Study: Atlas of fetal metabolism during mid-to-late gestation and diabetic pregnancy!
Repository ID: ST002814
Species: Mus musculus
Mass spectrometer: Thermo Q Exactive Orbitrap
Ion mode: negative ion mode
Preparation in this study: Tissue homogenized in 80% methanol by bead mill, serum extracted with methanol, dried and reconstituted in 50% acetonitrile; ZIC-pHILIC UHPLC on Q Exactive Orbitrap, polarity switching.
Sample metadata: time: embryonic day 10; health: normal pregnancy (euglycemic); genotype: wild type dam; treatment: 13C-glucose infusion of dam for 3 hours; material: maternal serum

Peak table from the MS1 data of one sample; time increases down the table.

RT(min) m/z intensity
6.85 361.006 9.1e4
6.85 170.772 9.0e4
6.85 170.826 8.4e4
6.85 189.087 8.2e4
6.85 96.955 8.2e4
6.85 255.046 7.8e4
6.85 285.119 6.9e4
6.85 236.076 6.6e4
6.85 201.075 6.1e4
6.85 259.051 5.9e4
6.85 290.087 5.8e4
6.90 218.939 3.0e5
6.90 220.936 2.2e5
6.90 257.053 1.9e5
6.90 72.942 1.9e5
6.90 275.053 1.8e5
6.90 318.009 1.4e5
6.90 98.991 1.3e5
6.90 176.008 1.2e5
6.90 70.945 1.2e5
6.90 98.955 1.1e5
6.90 289.049 1.1e5
6.90 170.891 1.0e5
6.90 98.939 9.2e4
6.90 216.086 8.7e4
6.90 325.025 8.6e4
6.90 100.969 7.8e4
6.90 373.075 7.4e4
6.90 353.053 6.5e4
6.90 258.057 6.4e4
6.90 229.947 5.0e4
6.90 190.050 4.6e4
6.90 181.027 4.2e4
6.95 133.050 4.0e5
6.95 96.943 2.2e5
6.95 299.023 2.1e5
6.95 96.957 1.9e5
6.95 96.994 1.7e5
6.95 215.998 1.6e5
6.95 161.008 1.3e5
